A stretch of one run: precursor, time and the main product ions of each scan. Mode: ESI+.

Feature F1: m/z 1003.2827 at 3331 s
283.073 10
285.092 5
343.040 5
355.039 7
357.128 6
359.094 9
372.205 6
373.149 5
430.238 7
431.104 9
432.175 9
433.149 11
434.189 6
505.234 13
506.190 17
507.232 15
967.997 12
969.225 100

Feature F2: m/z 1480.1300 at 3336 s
718.569 13
719.669 14
720.723 76
734.672 81
735.641 39
736.627 22
744.720 41
745.632 65
746.619 76
747.480 6
748.815 13
749.569 6
758.703 5
760.514 100
761.643 14
762.655 7
774.605 14
1421.138 15

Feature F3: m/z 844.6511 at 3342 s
184.104 16
560.302 2
588.491 3
603.676 3
659.687 19
661.670 3
677.615 2
701.787 4
703.670 100
704.602 2
705.221 2
746.653 2
784.673 8
785.641 21
786.683 13
799.713 2
826.595 18
827.730 3

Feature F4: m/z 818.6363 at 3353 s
184.016 20
633.710 6
675.868 1
677.580 100
678.553 2
690.144 1
758.496 3
759.628 6
760.662 72
761.581 2
774.765 1
775.657 2
784.466 1
800.611 8

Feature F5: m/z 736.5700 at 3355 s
125.000 2
184.073 100
185.077 24
186.077 11
736.574 3

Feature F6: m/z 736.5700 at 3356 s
183.956 100
184.957 31
185.962 12
498.369 1
718.518 1

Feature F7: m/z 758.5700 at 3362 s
183.999 100
184.844 3
281.044 2
496.417 1
502.328 1
503.220 2
574.572 3
575.590 2
603.616 1
617.714 2
697.624 3
698.553 25
699.522 12
740.666 2

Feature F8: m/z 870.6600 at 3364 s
183.994 29
363.194 8
465.196 6
504.256 8
685.723 67
686.833 8
687.620 6
729.529 100
730.140 10
772.577 8
783.435 6
810.645 22
811.612 69
812.719 100
824.860 7
834.515 6
852.656 96
853.719 9

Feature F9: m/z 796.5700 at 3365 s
184.029 27
185.034 4
186.097 1
627.607 11
653.585 8
654.660 15
655.612 100
656.568 2
737.604 2
753.651 2

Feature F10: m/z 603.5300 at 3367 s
134.976 3
137.047 2
149.045 3
163.051 4
175.095 4
177.083 3
189.131 2
245.246 6
247.299 3
249.229 4
263.159 23
265.202 15
267.202 11
319.225 26
321.230 3
529.575 10
547.517 5
603.528 100

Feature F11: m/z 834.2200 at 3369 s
184.014 49
206.967 4
223.011 5
266.962 16
281.027 11
341.023 30
355.053 48
371.085 78
429.071 60
445.118 82
447.085 8
503.149 5
519.133 11
650.580 17
651.609 4
773.604 9
774.574 100
775.555 26

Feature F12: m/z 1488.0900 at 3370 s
511.580 15
603.641 100
604.397 19
678.610 27
706.799 15
734.677 16
744.733 94
746.765 17
754.725 16
756.656 16
770.083 19
770.812 32
782.623 18
786.949 23
810.660 53
942.031 14
1011.930 15
1429.382 34

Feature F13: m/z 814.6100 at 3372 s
120.966 2
125.000 4
164.008 4
184.073 100
185.077 32
186.077 27
187.081 5
188.082 1
212.104 2
651.534 4
673.516 13
771.490 1

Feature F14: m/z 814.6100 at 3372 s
184.011 100
185.016 34
186.020 25
187.030 4
212.135 1
526.415 1
527.495 1
528.405 1
529.363 1
629.726 1
673.588 56
674.311 2
691.548 5
754.592 2
755.716 4
771.570 77
796.647 2

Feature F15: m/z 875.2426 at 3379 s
183.962 36
292.118 33
505.905 8
507.462 8
689.733 17
690.808 23
691.620 21
692.638 20
786.457 11
812.810 8
814.481 23
815.605 100
816.668 88
829.868 7
838.799 15
839.611 12
856.693 73
857.648 87

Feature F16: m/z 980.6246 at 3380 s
281.116 41
341.123 51
353.066 15
354.145 20
355.099 32
429.249 99
503.182 73
531.718 14
565.277 19
581.424 15
672.113 21
709.767 15
786.617 20
920.757 55
922.500 17
933.822 17
962.821 100
963.520 25

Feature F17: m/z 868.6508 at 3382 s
184.043 5
502.379 3
506.389 5
584.345 9
590.332 4
627.565 4
682.769 8
683.643 42
685.568 5
745.829 6
756.553 3
781.508 4
808.758 5
809.531 16
810.650 100
811.675 4
819.239 5
850.642 33

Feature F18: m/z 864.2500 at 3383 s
184.006 100
185.070 18
261.992 20
266.964 11
355.116 45
371.041 20
429.017 10
445.210 10
446.177 10
447.134 15
577.173 10
679.640 11
782.679 22
804.625 10
805.649 13
815.179 25
829.262 9
846.768 13

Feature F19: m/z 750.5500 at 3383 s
184.029 36
185.013 10
186.007 3
266.296 3
359.329 3
361.279 20
364.270 99
365.247 6
366.283 3
386.393 2
387.300 40
390.287 100
392.268 8
609.559 8
626.645 17
691.548 4
732.569 31
733.382 2

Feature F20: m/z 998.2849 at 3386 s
281.136 23
341.155 8
355.197 26
370.171 17
371.090 21
429.263 36
503.143 31
519.169 7
545.538 8
593.193 7
667.273 7
935.110 10
948.798 8
963.218 100
967.221 13
979.518 8
980.129 13
981.026 14

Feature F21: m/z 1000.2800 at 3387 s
250.929 19
341.059 29
355.115 51
357.130 26
371.160 22
429.117 40
431.059 49
445.099 28
503.146 23
504.174 36
505.169 19
775.683 20
839.857 17
850.894 18
964.731 45
965.390 100
981.887 32
983.030 20

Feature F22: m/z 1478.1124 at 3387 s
692.577 18
718.669 72
732.735 10
734.601 70
743.855 10
744.713 100
745.770 9
746.788 12
748.543 12
758.691 25
760.660 33
762.541 9
774.666 16
786.598 23
917.807 13
928.560 9
1419.060 15
1460.058 11

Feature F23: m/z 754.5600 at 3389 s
95.086 5
121.101 6
146.982 45
184.073 33
266.283 6
267.286 8
364.261 16
365.264 15
366.266 10
389.304 51
390.308 100
391.311 74
549.481 18
571.468 53
613.496 5
695.445 21
695.523 9
736.549 5

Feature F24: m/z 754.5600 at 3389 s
266.212 3
267.311 3
268.288 1
364.251 77
365.248 100
366.226 53
367.089 2
389.294 22
390.304 48
391.281 36
392.227 2
571.576 4
613.583 25
694.509 2
695.488 30
735.682 2
736.606 41

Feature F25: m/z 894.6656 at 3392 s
184.169 20
355.126 12
523.149 11
610.378 13
655.698 92
709.722 100
710.601 14
807.490 11
809.703 17
812.698 14
817.138 15
831.717 11
834.643 16
835.704 31
836.753 46
849.698 13
866.504 12
876.638 39

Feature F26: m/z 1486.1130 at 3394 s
286.695 29
700.608 38
716.699 27
729.685 32
735.594 43
736.698 53
749.686 100
750.754 49
752.006 25
752.696 23
768.703 38
786.865 32
811.710 24
891.760 24
908.634 25
1399.084 24
1426.947 23
1442.860 26

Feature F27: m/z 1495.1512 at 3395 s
734.587 37
735.593 100
736.619 76
737.612 41
748.656 50
749.781 36
750.708 24
751.669 15
760.760 52
761.667 90
762.591 91
763.673 46
775.779 25
776.681 10
777.708 14
918.684 17
945.749 14
1438.247 18

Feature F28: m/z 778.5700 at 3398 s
184.012 6
295.310 3
385.268 20
386.292 36
387.294 26
388.272 4
389.316 22
390.285 61
391.233 6
392.301 83
393.307 100
394.303 60
416.486 2
637.604 25
719.636 2
735.589 3
759.826 5
760.634 67

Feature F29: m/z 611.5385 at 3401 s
221.043 7
255.245 16
261.265 6
277.215 8
279.242 100
281.027 8
283.245 81
284.227 30
311.254 14
312.335 6
313.238 11
355.044 79
356.063 92
357.019 33
537.568 6
578.217 6
593.559 46
594.477 9

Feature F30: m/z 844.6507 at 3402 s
184.059 12
355.089 3
531.223 3
560.272 2
604.185 2
605.692 6
659.696 42
661.557 3
703.693 43
770.804 3
784.582 4
785.631 18
786.694 100
801.620 3
808.897 3
816.788 3
826.747 32
827.603 3

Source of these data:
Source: Mus musculus
Instrument: LTQ Orbitrap Velos
Study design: Mouse lungs were collected after infection with wild-type H7N9 influenza virus, mutant H7N9 viruses or mock inoculum. Lipidomics was measured at 1, 2, 4 and 7 days post infection to follow the host lipid response over time.
Method: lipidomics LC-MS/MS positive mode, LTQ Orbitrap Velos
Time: 7 days
Material: lung
Title: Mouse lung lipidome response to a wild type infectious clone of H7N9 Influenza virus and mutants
